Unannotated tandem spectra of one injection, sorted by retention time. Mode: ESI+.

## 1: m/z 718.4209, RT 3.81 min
peak(147.0772, 18); peak(169.1342, 34); peak(185.1654, 19); peak(197.1298, 16); peak(213.1606, 13); peak(226.1200, 15); peak(244.1299, 100); peak(245.1325, 14)
peak(310.2129, 11); peak(354.2148, 18); peak(425.2530, 15); peak(504.2448, 15); peak(514.2833, 15); peak(514.7850, 11); peak(524.3192, 22); peak(612.3439, 10)
peak(612.8449, 10); peak(621.3729, 9)

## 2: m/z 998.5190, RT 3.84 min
peak(226.1200, 24); peak(355.1625, 63); peak(356.1627, 11); peak(454.2313, 61); peak(455.2374, 13); peak(525.2699, 26); peak(567.3145, 19); peak(596.3432, 14)
peak(624.3376, 55); peak(625.3417, 23); peak(737.4214, 28); peak(738.4232, 14); peak(828.4121, 64); peak(829.4178, 32); peak(851.4678, 9); peak(852.4595, 10)
peak(981.5010, 11); peak(998.5185, 100)

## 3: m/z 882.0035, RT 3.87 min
peak(129.1031, 10); peak(147.0773, 10); peak(244.1303, 100); peak(245.1321, 13); peak(398.2438, 11); peak(408.2281, 11); peak(426.2357, 29); peak(504.2482, 20)
peak(511.3261, 10); peak(516.2872, 15); peak(524.3206, 15); peak(539.3199, 32); peak(540.3245, 11); peak(597.2740, 9); peak(710.3559, 21); peak(720.4371, 10)
peak(735.4390, 15); peak(882.0023, 61)

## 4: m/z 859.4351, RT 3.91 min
peak(687.3992, 71); peak(687.8971, 54); peak(688.3969, 22); peak(693.3985, 29); peak(693.8950, 28); peak(697.3775, 17); peak(702.4037, 99); peak(702.9065, 84)
peak(703.4085, 49); peak(703.9020, 17); peak(736.3842, 51); peak(736.8842, 29); peak(751.3925, 100); peak(751.8931, 75); peak(752.3953, 32); peak(850.4250, 23)
peak(850.9317, 25); peak(859.4409, 46)

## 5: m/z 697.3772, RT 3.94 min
peak(86.0974, 17); peak(175.1196, 18); peak(201.1238, 57); peak(226.1187, 13); peak(229.1192, 20); peak(387.2724, 14); peak(477.7914, 15); peak(491.7892, 23)
peak(492.2887, 12); peak(534.3330, 24); peak(534.8352, 15); peak(590.8751, 16); peak(591.3766, 11); peak(628.4155, 20); peak(648.3886, 100); peak(648.8904, 80)
peak(649.3918, 29); peak(697.3770, 74)

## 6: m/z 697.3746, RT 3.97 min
peak(175.1188, 15); peak(201.1225, 58); peak(226.1180, 14); peak(229.1176, 20); peak(311.2062, 13); peak(387.2702, 16); peak(477.7879, 18); peak(491.7833, 24)
peak(534.3310, 28); peak(534.8318, 19); peak(590.8696, 14); peak(591.3735, 20); peak(628.4180, 14); peak(639.8802, 13); peak(648.3853, 100); peak(648.8863, 83)
peak(649.3881, 32); peak(697.3735, 66)

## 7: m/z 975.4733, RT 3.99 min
peak(155.0810, 7); peak(213.1592, 8); peak(247.1266, 26); peak(256.1268, 8); peak(284.1230, 66); peak(285.1242, 11); peak(360.2088, 10); peak(369.2151, 17)
peak(397.2067, 48); peak(398.2094, 11); peak(496.2771, 24); peak(497.2781, 8); peak(643.3291, 100); peak(644.3319, 32); peak(645.3264, 9); peak(742.3931, 8)
peak(867.4337, 7); peak(867.9357, 8)

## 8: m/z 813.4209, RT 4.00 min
peak(148.0603, 14); peak(155.0813, 16); peak(213.1600, 12); peak(244.1288, 48); peak(247.1288, 40); peak(256.1285, 13); peak(284.1237, 100); peak(285.1266, 15)
peak(369.2130, 22); peak(397.2072, 50); peak(398.2102, 13); peak(496.2758, 21); peak(633.8180, 15); peak(643.3283, 81); peak(644.3319, 29); peak(657.3196, 13)
peak(690.3604, 17); peak(690.8604, 16)

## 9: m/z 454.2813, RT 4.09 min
peak(84.0457, 5); peak(84.0815, 5); peak(86.0982, 10); peak(112.0870, 4); peak(129.0657, 12); peak(129.1019, 10); peak(136.0757, 100); peak(137.0784, 9)
peak(193.0967, 45); peak(196.1431, 5); peak(197.1265, 7); peak(214.1579, 5); peak(215.1374, 4); peak(221.0919, 5); peak(225.1723, 7); peak(242.1832, 4)
peak(253.1664, 6); peak(416.2959, 5)

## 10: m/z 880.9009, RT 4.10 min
peak(183.1490, 19); peak(202.0826, 18); peak(212.1033, 31); peak(217.0827, 17); peak(235.0928, 35); peak(331.1246, 23); peak(332.1101, 20); peak(349.1349, 30)
peak(534.2184, 31); peak(605.2129, 28); peak(605.2562, 46); peak(606.2585, 18); peak(622.2307, 42); peak(690.3452, 31); peak(718.3390, 100); peak(719.3418, 41)
peak(832.3666, 55); peak(833.3688, 22)

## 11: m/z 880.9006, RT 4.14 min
peak(148.0613, 22); peak(212.1022, 27); peak(235.0913, 44); peak(331.1256, 25); peak(332.1092, 25); peak(349.1361, 43); peak(419.1920, 22); peak(475.1777, 22)
peak(534.2177, 35); peak(605.2131, 49); peak(605.2570, 59); peak(622.2332, 53); peak(690.3425, 46); peak(700.3296, 22); peak(718.3398, 100); peak(719.3439, 42)
peak(832.3710, 58); peak(833.3670, 26)

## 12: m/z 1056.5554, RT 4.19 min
peak(284.1236, 39); peak(369.2135, 13); peak(397.2074, 49); peak(398.2103, 11); peak(496.2761, 29); peak(497.2352, 9); peak(497.2783, 7); peak(610.3179, 21)
peak(611.3218, 7); peak(625.3191, 22); peak(709.3868, 19); peak(710.3874, 8); peak(712.3505, 8); peak(838.4282, 13); peak(843.4440, 100); peak(844.4472, 47)
peak(845.4489, 11); peak(1056.5555, 88)

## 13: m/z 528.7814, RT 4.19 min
peak(86.0977, 8); peak(127.0863, 16); peak(132.1008, 21); peak(141.1021, 20); peak(155.0813, 36); peak(169.0969, 16); peak(173.1284, 9); peak(186.1233, 64)
peak(187.1266, 7); peak(214.1196, 9); peak(219.1339, 23); peak(256.1301, 14); peak(284.1234, 100); peak(285.1276, 16); peak(369.2138, 26); peak(397.2084, 43)
peak(398.2104, 11); peak(496.2755, 11)

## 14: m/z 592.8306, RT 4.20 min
peak(150.0909, 26); peak(180.1016, 17); peak(198.1119, 37); peak(212.1281, 62); peak(216.1230, 100); peak(230.1380, 22); peak(233.1282, 31); peak(234.1332, 54)
peak(261.1232, 32); peak(263.1752, 71); peak(264.1792, 16); peak(291.1706, 15); peak(293.1853, 26); peak(311.1967, 85); peak(312.2003, 17); peak(329.2058, 16)
peak(339.1919, 16); peak(405.7285, 28)

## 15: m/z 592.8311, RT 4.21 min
peak(136.0742, 15); peak(150.0906, 26); peak(164.1064, 15); peak(198.1124, 33); peak(212.1284, 64); peak(216.1229, 100); peak(217.1266, 13); peak(230.1379, 20)
peak(233.1285, 35); peak(234.1336, 43); peak(235.1398, 14); peak(261.1233, 33); peak(263.1752, 67); peak(293.1861, 24); peak(311.1960, 83); peak(312.2015, 16)
peak(405.7282, 22); peak(516.2919, 15)

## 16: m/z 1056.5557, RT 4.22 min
peak(284.1231, 35); peak(369.2135, 10); peak(397.2077, 42); peak(398.2132, 10); peak(496.2759, 29); peak(497.2351, 8); peak(497.2761, 7); peak(610.3196, 19)
peak(611.3208, 9); peak(625.3182, 21); peak(709.3857, 20); peak(710.3897, 9); peak(838.4293, 12); peak(843.4434, 100); peak(844.4457, 47); peak(845.4508, 10)
peak(925.4618, 9); peak(1056.5551, 90)

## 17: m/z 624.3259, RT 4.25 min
peak(120.0809, 1); peak(331.9529, 1); peak(393.9689, 2); peak(413.9752, 1); peak(415.9708, 2); peak(455.9878, 2); peak(475.9933, 2); peak(477.9886, 4)
peak(540.0043, 11); peak(541.0089, 1); peak(558.0159, 4); peak(622.0275, 100)

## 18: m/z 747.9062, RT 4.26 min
peak(120.0795, 33); peak(147.0745, 16); peak(185.0927, 15); peak(196.0596, 17); peak(217.1325, 41); peak(219.1491, 20); peak(226.1554, 17); peak(227.1046, 15)
peak(244.1273, 53); peak(245.1312, 23); peak(247.1436, 23); peak(263.1389, 55); peak(277.0840, 18); peak(278.1506, 18); peak(341.1819, 100); peak(342.1865, 15)
peak(377.2215, 16); peak(526.2673, 16)

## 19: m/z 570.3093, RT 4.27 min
peak(120.0806, 100); peak(121.0851, 13); peak(129.1013, 26); peak(133.0606, 7); peak(141.1013, 11); peak(169.0969, 12); peak(186.1236, 9); peak(199.1074, 17)
peak(217.1346, 27); peak(219.1495, 56); peak(220.1543, 11); peak(227.1020, 28); peak(245.1260, 10); peak(247.1427, 17); peak(326.1716, 14); peak(374.1728, 7)
peak(445.2435, 6); peak(462.2361, 5)

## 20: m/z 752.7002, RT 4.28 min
peak(120.0796, 14); peak(147.0773, 10); peak(215.1386, 8); peak(227.0995, 7); peak(244.1300, 51); peak(245.1310, 10); peak(246.1253, 9); peak(274.1225, 11)
peak(278.1497, 12); peak(341.1828, 100); peak(342.1866, 16); peak(395.2284, 13); peak(516.7297, 11); peak(526.2631, 9); peak(542.2135, 8); peak(621.7946, 13)
peak(622.2982, 10); peak(670.2690, 11)

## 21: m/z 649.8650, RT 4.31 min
peak(101.0705, 18); peak(136.0754, 100); peak(183.1486, 12); peak(211.1433, 10); peak(231.1698, 14); peak(235.1432, 17); peak(246.1339, 8); peak(263.1386, 9)
peak(264.1349, 9); peak(292.1310, 9); peak(314.6710, 8); peak(339.2030, 31); peak(400.1870, 8); peak(435.2432, 8); peak(483.2606, 9); peak(513.2709, 10)
peak(531.2811, 10); peak(567.3042, 17)

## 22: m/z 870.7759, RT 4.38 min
peak(120.0795, 5); peak(121.0877, 5); peak(147.0775, 6); peak(239.0700, 7); peak(244.1280, 43); peak(245.1305, 7); peak(278.1494, 5); peak(296.1623, 4)
peak(341.1808, 100); peak(342.1843, 19); peak(367.2308, 4); peak(395.2308, 8); peak(467.1402, 6); peak(485.1513, 6); peak(488.2465, 5); peak(526.2701, 6)
peak(673.3325, 6); peak(798.9102, 6)

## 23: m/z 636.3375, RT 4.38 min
peak(166.0532, 28); peak(171.1506, 11); peak(227.1031, 12); peak(245.1279, 10); peak(265.1212, 16); peak(279.1329, 19); peak(326.1699, 8); peak(342.1790, 16)
peak(455.2649, 11); peak(458.2630, 7); peak(481.2627, 16); peak(481.7637, 10); peak(491.2198, 13); peak(537.8056, 100); peak(538.3084, 44); peak(538.8059, 13)
peak(583.3190, 24); peak(584.3246, 13)

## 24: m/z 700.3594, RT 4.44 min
peak(120.0805, 81); peak(204.1340, 52); peak(217.1334, 63); peak(219.1484, 87); peak(227.1028, 78); peak(245.1272, 52); peak(247.1440, 79); peak(264.1238, 81)
peak(297.1604, 88); peak(326.1689, 63); peak(327.1714, 68); peak(345.1805, 100); peak(351.2030, 76); peak(658.3411, 52); peak(658.8383, 52); peak(673.3465, 50)
peak(673.8477, 49); peak(676.3659, 74)

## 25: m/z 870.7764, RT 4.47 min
peak(120.0806, 8); peak(147.0777, 10); peak(195.1112, 4); peak(244.1283, 51); peak(245.1299, 7); peak(278.1473, 6); peak(341.1822, 100); peak(342.1853, 21)
peak(367.2370, 5); peak(395.2236, 8); peak(488.2489, 7); peak(526.2701, 7); peak(527.2691, 4); peak(673.3426, 5); peak(674.3403, 4); peak(689.3379, 4)
peak(693.8453, 4); peak(799.4136, 6)

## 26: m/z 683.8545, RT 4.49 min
peak(120.0809, 67); peak(129.1019, 18); peak(169.0968, 16); peak(186.1236, 14); peak(217.1326, 37); peak(219.1488, 100); peak(220.1523, 17); peak(227.1018, 32)
peak(245.1284, 20); peak(247.1435, 70); peak(248.1455, 12); peak(318.1808, 13); peak(326.1707, 30); peak(333.1812, 15); peak(480.2447, 17); peak(525.2678, 20)
peak(560.7884, 14); peak(561.2876, 13)

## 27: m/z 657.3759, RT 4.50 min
peak(86.0970, 51); peak(183.1487, 52); peak(211.1451, 40); peak(231.1706, 100); peak(395.2054, 84); peak(395.7073, 36); peak(404.7266, 43); peak(410.2108, 56)
peak(419.2162, 88); peak(443.7325, 47); peak(458.7376, 51); peak(459.2395, 36); peak(467.7412, 44); peak(500.2742, 56); peak(500.7743, 44); peak(515.2806, 50)
peak(524.2850, 43); peak(630.3593, 38)

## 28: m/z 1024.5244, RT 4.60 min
peak(120.0807, 17); peak(244.1284, 32); peak(245.1317, 12); peak(278.1478, 10); peak(323.1698, 31); peak(392.1927, 35); peak(393.1973, 11); peak(395.2253, 15)
peak(410.2043, 28); peak(491.2586, 32); peak(526.2660, 18); peak(543.3105, 17); peak(640.3644, 100); peak(641.3688, 38); peak(642.3749, 15); peak(673.3357, 18)
peak(787.4354, 10); peak(896.8441, 11)

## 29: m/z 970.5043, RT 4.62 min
peak(120.0810, 15); peak(226.1191, 12); peak(313.1501, 10); peak(323.1727, 32); peak(392.1926, 47); peak(393.1958, 12); peak(395.2275, 14); peak(410.2036, 30)
peak(491.2590, 28); peak(509.2692, 11); peak(526.2703, 11); peak(543.3121, 15); peak(640.3669, 100); peak(641.3692, 35); peak(642.3749, 10); peak(673.3361, 15)
peak(798.9042, 14); peak(799.4095, 15)

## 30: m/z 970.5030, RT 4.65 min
peak(120.0804, 13); peak(159.1118, 11); peak(226.1189, 13); peak(323.1706, 31); peak(392.1924, 44); peak(393.1957, 13); peak(395.2289, 16); peak(410.2039, 33)
peak(491.2617, 28); peak(509.2701, 14); peak(526.2715, 14); peak(543.3159, 14); peak(640.3661, 100); peak(641.3693, 30); peak(673.3381, 18); peak(693.8411, 10)
peak(798.9094, 15); peak(799.4116, 19)

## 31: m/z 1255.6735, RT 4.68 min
peak(342.1803, 9); peak(455.2644, 18); peak(475.2213, 18); peak(555.3282, 6); peak(583.3220, 56); peak(584.3272, 20); peak(603.2802, 15); peak(653.4030, 11)
peak(682.3942, 7); peak(781.4603, 73); peak(782.4615, 32); peak(783.4662, 11); peak(908.4855, 8); peak(1057.5371, 100); peak(1058.5375, 54); peak(1059.5366, 22)
peak(1106.6210, 8); peak(1255.6724, 93)

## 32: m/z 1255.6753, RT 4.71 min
peak(342.1811, 16); peak(455.2674, 14); peak(472.2886, 10); peak(475.2208, 25); peak(583.3250, 57); peak(584.3259, 17); peak(603.2777, 14); peak(604.2839, 9)
peak(653.4018, 10); peak(781.4579, 81); peak(782.4600, 33); peak(783.4691, 9); peak(908.4850, 8); peak(1057.5291, 99); peak(1058.5393, 57); peak(1059.5361, 24)
peak(1106.6190, 10); peak(1255.6802, 100)

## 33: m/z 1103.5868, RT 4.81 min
peak(136.0759, 19); peak(169.1335, 20); peak(382.1402, 23); peak(400.1480, 36); peak(441.3068, 35); peak(499.1821, 24); peak(529.1937, 50); peak(731.4530, 17)
peak(936.5000, 21); peak(941.0356, 19); peak(980.0384, 36); peak(980.5447, 31); peak(981.0435, 27); peak(995.0452, 75); peak(995.5446, 100); peak(996.0425, 48)
peak(996.5491, 28); peak(1103.5857, 21)

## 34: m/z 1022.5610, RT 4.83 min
peak(231.1709, 28); peak(370.1391, 45); peak(382.1400, 27); peak(400.1503, 47); peak(441.3068, 43); peak(499.1827, 59); peak(511.1818, 26); peak(529.1924, 78)
peak(547.2036, 26); peak(980.0399, 36); peak(980.5407, 38); peak(981.0421, 26); peak(995.0437, 88); peak(995.5451, 100); peak(996.0476, 63); peak(996.5483, 29)
peak(1013.5587, 28); peak(1022.5603, 35)

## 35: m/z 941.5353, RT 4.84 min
peak(136.0756, 38); peak(169.1335, 13); peak(181.0970, 23); peak(197.1285, 13); peak(231.1707, 14); peak(275.1024, 13); peak(292.1292, 68); peak(421.1715, 59)
peak(422.1747, 13); peak(441.3070, 25); peak(730.3764, 18); peak(730.9529, 19); peak(731.4535, 16); peak(825.9526, 17); peak(826.4526, 14); peak(882.4935, 14)
peak(882.9956, 14); peak(941.5352, 100)

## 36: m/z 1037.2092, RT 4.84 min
peak(120.0803, 25); peak(201.1235, 26); peak(219.1341, 44); peak(323.1732, 53); peak(332.2172, 34); peak(392.1920, 100); peak(393.1970, 29); peak(410.2029, 77)
peak(491.2629, 63); peak(509.2723, 37); peak(622.3588, 33); peak(798.9067, 41); peak(799.4123, 39); peak(840.4826, 80); peak(841.4868, 35); peak(996.5178, 32)
peak(1033.5527, 52); peak(1034.0503, 38)

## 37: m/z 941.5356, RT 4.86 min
peak(136.0755, 60); peak(169.1341, 18); peak(181.0972, 35); peak(197.1287, 17); peak(211.1442, 18); peak(231.1705, 19); peak(275.1028, 16); peak(292.1291, 95)
peak(421.1712, 70); peak(422.1744, 16); peak(441.3068, 29); peak(730.3770, 20); peak(730.9506, 22); peak(731.4524, 17); peak(825.9516, 18); peak(826.4545, 18)
peak(882.9953, 16); peak(941.5348, 100)

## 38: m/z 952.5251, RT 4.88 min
peak(70.0667, 5); peak(136.0761, 13); peak(169.1342, 11); peak(183.1494, 10); peak(197.1282, 11); peak(217.1331, 8); peak(226.1197, 7); peak(245.1278, 8)
peak(263.1372, 9); peak(296.1970, 9); peak(326.1688, 6); peak(337.2282, 7); peak(340.1611, 9); peak(365.2159, 6); peak(395.2644, 9); peak(583.3257, 10)
peak(638.3517, 11); peak(952.5258, 100)

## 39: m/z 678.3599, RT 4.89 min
peak(70.0663, 12); peak(120.0816, 14); peak(166.0863, 22); peak(199.1075, 40); peak(217.1326, 11); peak(227.1026, 100); peak(228.1051, 13); peak(245.1284, 12)
peak(265.1543, 26); peak(326.1706, 33); peak(359.7054, 18); peak(491.2495, 32); peak(492.2516, 9); peak(522.3172, 14); peak(550.3121, 18); peak(593.3553, 17)
peak(621.3493, 74); peak(622.3518, 32)

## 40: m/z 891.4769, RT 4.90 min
peak(197.1281, 39); peak(199.1073, 34); peak(227.1025, 85); peak(230.1135, 51); peak(296.1967, 67); peak(326.1717, 58); peak(331.1604, 43); peak(342.1799, 25)
peak(395.2654, 41); peak(455.2665, 34); peak(475.2213, 94); peak(476.2245, 32); peak(583.3240, 96); peak(584.3283, 37); peak(626.3525, 41); peak(707.4043, 56)
peak(725.4167, 100); peak(726.4209, 51)

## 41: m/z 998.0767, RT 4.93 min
peak(136.0750, 17); peak(211.1442, 14); peak(249.1598, 27); peak(258.1082, 38); peak(277.1543, 24); peak(292.1293, 14); peak(405.2135, 58); peak(421.1718, 14)
peak(441.3073, 30); peak(534.2552, 57); peak(535.2592, 16); peak(730.3774, 15); peak(730.9503, 16); peak(731.4534, 15); peak(843.4587, 19); peak(882.4938, 16)
peak(882.9958, 17); peak(998.0773, 100)

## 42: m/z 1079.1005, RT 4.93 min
peak(136.0748, 15); peak(169.1328, 9); peak(296.1986, 15); peak(314.1724, 14); peak(340.1583, 14); peak(341.1811, 14); peak(342.1863, 12); peak(365.2185, 11)
peak(385.1761, 9); peak(455.2701, 9); peak(513.2324, 9); peak(642.2747, 19); peak(1032.6125, 10); peak(1052.0776, 9); peak(1074.5222, 18); peak(1075.5319, 100)
peak(1076.5352, 58); peak(1077.5355, 15)

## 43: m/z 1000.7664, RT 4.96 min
peak(101.0714, 20); peak(136.0751, 21); peak(249.1599, 30); peak(258.1086, 39); peak(277.1554, 24); peak(292.1290, 17); peak(314.1705, 56); peak(405.2130, 65)
peak(406.2169, 17); peak(421.1736, 17); peak(441.3061, 32); peak(534.2546, 55); peak(535.2569, 20); peak(730.9509, 16); peak(997.5745, 60); peak(998.0776, 100)
peak(998.5805, 64); peak(999.0809, 23)

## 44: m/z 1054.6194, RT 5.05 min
peak(136.0753, 69); peak(181.0984, 20); peak(199.1808, 24); peak(211.1440, 25); peak(227.1761, 57); peak(231.1713, 19); peak(258.1085, 28); peak(292.1283, 71)
peak(390.2392, 25); peak(405.2147, 21); peak(421.1720, 58); peak(441.3062, 44); peak(518.2952, 36); peak(534.2567, 28); peak(647.3391, 86); peak(648.3434, 28)
peak(939.5363, 20); peak(1054.6189, 100)

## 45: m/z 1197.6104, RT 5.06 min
peak(120.0801, 7); peak(136.0765, 7); peak(203.1026, 14); peak(216.0964, 11); peak(226.1178, 6); peak(231.0974, 20); peak(244.1261, 10); peak(285.1217, 7)
peak(296.1599, 8); peak(323.1719, 8); peak(331.1611, 14); peak(341.1839, 16); peak(395.2275, 8); peak(428.2137, 100); peak(429.2157, 20); peak(533.2206, 8)
peak(575.2827, 8); peak(673.3338, 8)

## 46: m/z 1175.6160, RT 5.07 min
peak(203.1029, 16); peak(216.0986, 7); peak(231.0981, 19); peak(244.1286, 26); peak(245.1311, 6); peak(296.1592, 4); peak(303.1294, 5); peak(318.1291, 6)
peak(341.1822, 100); peak(342.1848, 19); peak(395.2303, 6); peak(428.1771, 5); peak(488.2523, 9); peak(515.2098, 5); peak(526.2717, 5); peak(533.2198, 7)
peak(673.3365, 4); peak(1175.5996, 7)

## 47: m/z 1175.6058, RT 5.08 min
peak(120.0809, 5); peak(147.0782, 5); peak(203.1028, 14); peak(216.0971, 8); peak(231.0987, 18); peak(244.1295, 28); peak(245.1321, 7); peak(296.1614, 5)
peak(318.1310, 5); peak(341.1820, 100); peak(342.1850, 19); peak(395.2296, 4); peak(428.1759, 4); peak(446.1881, 4); peak(488.2522, 6); peak(526.2693, 6)
peak(533.2194, 6); peak(646.3063, 5)

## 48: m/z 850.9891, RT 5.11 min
peak(86.0971, 17); peak(169.1333, 78); peak(183.1491, 32); peak(197.1285, 21); peak(211.1438, 30); peak(231.1700, 48); peak(324.2299, 15); peak(338.1346, 54)
peak(341.1827, 18); peak(409.2080, 59); peak(410.2112, 15); peak(437.2028, 100); peak(438.2061, 24); peak(441.3077, 32); peak(550.2855, 35); peak(551.2890, 13)
peak(607.3094, 17); peak(630.8391, 15)

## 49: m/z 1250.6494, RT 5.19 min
peak(203.1042, 26); peak(216.0988, 15); peak(231.0987, 35); peak(323.1729, 13); peak(392.1952, 10); peak(410.2025, 14); peak(428.2152, 10); peak(446.1883, 11)
peak(491.2600, 15); peak(509.2741, 11); peak(515.2091, 12); peak(543.3149, 9); peak(628.2947, 12); peak(640.3668, 100); peak(641.3703, 28); peak(646.3019, 11)
peak(787.4362, 11); peak(1250.6367, 9)

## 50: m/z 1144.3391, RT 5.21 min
peak(120.0816, 100); peak(136.0753, 56); peak(169.1335, 55); peak(231.1694, 47); peak(395.2292, 45); peak(693.8402, 56); peak(694.3399, 48); peak(730.9535, 46)
peak(798.9085, 94); peak(799.4094, 87); peak(799.9116, 45); peak(996.0199, 57); peak(996.5159, 60); peak(1061.5334, 49); peak(1062.0371, 46); peak(1135.0724, 48)
peak(1135.5721, 63); peak(1136.0752, 49)

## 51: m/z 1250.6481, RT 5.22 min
peak(203.1026, 21); peak(216.0965, 9); peak(231.0969, 47); peak(323.1724, 17); peak(392.1929, 13); peak(410.2015, 15); peak(428.1781, 11); peak(446.1897, 11)
peak(491.2631, 13); peak(509.2753, 13); peak(515.2074, 12); peak(526.2641, 9); peak(533.2215, 11); peak(543.3151, 12); peak(628.2952, 10); peak(640.3661, 100)
peak(641.3719, 34); peak(646.3066, 9)

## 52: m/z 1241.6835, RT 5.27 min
peak(441.3079, 86); peak(649.3242, 81); peak(649.8254, 48); peak(730.9519, 72); peak(731.4531, 58); peak(734.3722, 74); peak(807.9070, 63); peak(808.4073, 49)
peak(864.4507, 75); peak(864.9489, 61); peak(920.9919, 65); peak(921.4949, 60); peak(1131.0747, 68); peak(1131.5707, 84); peak(1132.0754, 52); peak(1151.6914, 100)
peak(1152.6997, 55); peak(1241.6783, 50)

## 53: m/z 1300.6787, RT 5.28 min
peak(203.1026, 62); peak(216.0981, 49); peak(231.0982, 100); peak(303.1302, 33); peak(323.1729, 31); peak(410.2031, 36); peak(446.1904, 30); peak(491.2612, 40)
peak(509.2693, 36); peak(533.2191, 40); peak(583.3203, 35); peak(622.3601, 31); peak(628.2991, 31); peak(638.3499, 29); peak(646.3033, 28); peak(840.4832, 87)
peak(841.4887, 41); peak(1300.6735, 37)

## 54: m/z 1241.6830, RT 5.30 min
peak(251.1502, 62); peak(364.2329, 53); peak(441.3073, 100); peak(649.3235, 81); peak(649.8226, 47); peak(730.9517, 71); peak(731.4528, 53); peak(734.3740, 80)
peak(807.9047, 61); peak(808.4099, 67); peak(864.4489, 79); peak(864.9526, 58); peak(920.9891, 49); peak(1131.0731, 63); peak(1131.5736, 70); peak(1132.0753, 49)
peak(1151.6909, 94); peak(1152.6941, 63)

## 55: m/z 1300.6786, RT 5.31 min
peak(203.1022, 77); peak(216.0976, 31); peak(231.0978, 100); peak(318.1280, 23); peak(323.1727, 25); peak(410.2054, 31); peak(428.1796, 23); peak(491.2627, 31)
peak(509.2735, 36); peak(515.2137, 21); peak(533.2217, 25); peak(583.3264, 25); peak(622.3545, 37); peak(638.3509, 22); peak(646.2994, 30); peak(840.4819, 76)
peak(841.4837, 31); peak(1300.6643, 29)

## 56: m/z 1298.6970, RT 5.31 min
peak(201.1228, 27); peak(203.1030, 73); peak(216.0974, 30); peak(231.0986, 84); peak(318.1273, 34); peak(392.1945, 25); peak(410.2043, 52); peak(428.1795, 28)
peak(446.1856, 27); peak(491.2563, 30); peak(509.2698, 29); peak(515.2103, 25); peak(533.2181, 40); peak(622.3508, 34); peak(628.2945, 32); peak(646.2993, 26)
peak(840.4839, 100); peak(841.4822, 47)

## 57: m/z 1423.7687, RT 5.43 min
peak(296.1946, 32); peak(300.1909, 38); peak(326.1697, 49); peak(340.1626, 33); peak(409.2463, 32); peak(453.2446, 27); peak(455.2635, 44); peak(537.3016, 29)
peak(583.3231, 100); peak(584.3235, 29); peak(638.3538, 84); peak(639.3499, 27); peak(718.3445, 93); peak(1032.6094, 62); peak(1033.6166, 33); peak(1300.6567, 72)
peak(1301.6613, 44); peak(1302.6627, 28)

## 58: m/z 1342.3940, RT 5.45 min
peak(227.1019, 27); peak(300.1942, 10); peak(326.1715, 38); peak(340.1644, 14); peak(342.1816, 10); peak(455.2679, 19); peak(475.2213, 100); peak(476.2230, 26)
peak(583.3235, 70); peak(584.3229, 21); peak(638.3531, 24); peak(707.3763, 13); peak(1032.6075, 23); peak(1033.6104, 17); peak(1057.5406, 46); peak(1058.5457, 30)
peak(1059.5497, 12); peak(1071.5874, 11)

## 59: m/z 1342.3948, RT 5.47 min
peak(227.1011, 30); peak(231.1673, 10); peak(300.1917, 13); peak(326.1706, 28); peak(340.1605, 12); peak(455.2674, 21); peak(475.2222, 100); peak(476.2224, 20)
peak(583.3263, 47); peak(584.3298, 23); peak(603.2836, 10); peak(638.3483, 22); peak(908.4841, 11); peak(1032.6083, 23); peak(1033.6075, 12); peak(1057.5439, 36)
peak(1058.5464, 21); peak(1071.5902, 10)

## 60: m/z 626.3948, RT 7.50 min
peak(133.0875, 2); peak(177.1141, 2); peak(289.9457, 2); peak(353.9556, 2); peak(394.9793, 3); peak(456.9949, 2); peak(476.9973, 3); peak(477.9893, 4)
peak(478.9877, 4); peak(540.0001, 2); peak(541.0063, 12); peak(559.0183, 8); peak(622.0264, 4); peak(623.0318, 100); peak(624.0350, 24)

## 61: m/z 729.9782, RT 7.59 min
peak(89.0597, 35); peak(133.0873, 89); peak(144.0773, 21); peak(166.0908, 24); peak(168.1065, 25); peak(177.1117, 100); peak(221.1372, 31); peak(333.1869, 25)
peak(377.2086, 31); peak(727.4630, 58)

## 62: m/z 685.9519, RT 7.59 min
peak(89.0607, 41); peak(133.0854, 100); peak(144.0782, 39); peak(155.1008, 9); peak(166.0878, 22); peak(169.1944, 12); peak(177.1141, 43); peak(178.1131, 10)
peak(188.1049, 12); peak(210.1169, 14); peak(221.1382, 20); peak(289.1618, 14); peak(333.1878, 32); peak(334.1930, 12); peak(377.2151, 16); peak(421.2403, 10)
peak(683.4418, 20); peak(684.4377, 16)

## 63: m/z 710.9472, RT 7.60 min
peak(89.0598, 6); peak(133.0848, 7); peak(144.0779, 7); peak(166.0892, 8); peak(177.1132, 8); peak(289.1598, 6); peak(331.1730, 4); peak(333.1868, 4)
peak(377.2160, 4); peak(421.2502, 4); peak(710.9434, 100)

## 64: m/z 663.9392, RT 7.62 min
peak(89.0605, 38); peak(102.0678, 10); peak(115.0723, 10); peak(124.0831, 15); peak(133.0852, 100); peak(144.0759, 36); peak(155.0993, 16); peak(166.0924, 24)
peak(177.1123, 59); peak(184.0735, 27); peak(221.1370, 20); peak(289.1642, 18); peak(301.2696, 10); peak(333.1887, 24); peak(365.1034, 14); peak(377.2100, 23)
peak(399.2702, 13); peak(422.2463, 13)

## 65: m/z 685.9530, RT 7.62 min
peak(89.0610, 41); peak(133.0851, 100); peak(177.1115, 71); peak(188.1043, 42)

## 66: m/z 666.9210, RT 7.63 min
peak(89.0602, 8); peak(133.0871, 16); peak(184.0690, 7); peak(333.1852, 6); peak(663.4122, 7); peak(663.4578, 8); peak(664.4670, 9); peak(666.9160, 100)

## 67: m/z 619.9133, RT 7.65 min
peak(133.0869, 7); peak(289.9436, 5); peak(290.9268, 7); peak(331.9565, 9); peak(351.9630, 9); peak(353.9549, 6); peak(373.9610, 5); peak(393.9704, 14)
peak(413.9776, 12); peak(415.9735, 13); peak(455.9871, 17); peak(475.9941, 17); peak(477.9894, 40); peak(478.9895, 4); peak(540.0066, 100); peak(541.0092, 11)
peak(558.0169, 43); peak(602.0275, 5)

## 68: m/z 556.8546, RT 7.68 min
peak(133.0859, 26); peak(377.2109, 9); peak(556.8546, 100)

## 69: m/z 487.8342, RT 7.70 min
peak(80.0556, 22); peak(89.0583, 38); peak(124.0796, 20); peak(133.0873, 100); peak(177.1111, 75); peak(289.1615, 25); peak(333.1880, 41); peak(375.2004, 27)

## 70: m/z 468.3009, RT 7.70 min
peak(177.1098, 12); peak(283.1795, 6); peak(333.1900, 6); peak(465.2922, 14); peak(468.2982, 100)

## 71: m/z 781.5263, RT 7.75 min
peak(133.0840, 2); peak(781.5273, 100)

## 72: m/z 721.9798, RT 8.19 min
peak(133.0863, 100); peak(144.0780, 95); peak(177.1115, 78); peak(221.1385, 63); peak(377.2148, 54)

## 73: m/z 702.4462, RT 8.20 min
peak(133.0872, 4); peak(177.1130, 4); peak(702.4451, 100)

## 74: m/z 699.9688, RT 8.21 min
peak(89.0624, 62); peak(144.0743, 100); peak(166.0910, 48); peak(177.1134, 47)

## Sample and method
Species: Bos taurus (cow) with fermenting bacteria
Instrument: maXis
Preparation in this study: Ethanol-water extraction (FoodOmics protocol); C18 reverse-phase UHPLC, Bruker maXis Impact HD, ESI positive, MS and MS/MS; sulfadimethoxine internal standard.
Study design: Metabolite profiling of commercial and homemade yogurts, milk with yogurt culture, and organic milk from a food metabolomics class project. Samples differ by product type and brand, with a few runs of solvent blanks and standards.
This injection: brand: homemade (Horizon milk+Kroger yogurt); material: milk with yogurt culture; extract: ethanol-water (19:1); method: C18 reverse phase, positive ESI, maXis Impact
Title: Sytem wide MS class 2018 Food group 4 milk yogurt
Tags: yogurt, milk, food, GFOP
MassIVE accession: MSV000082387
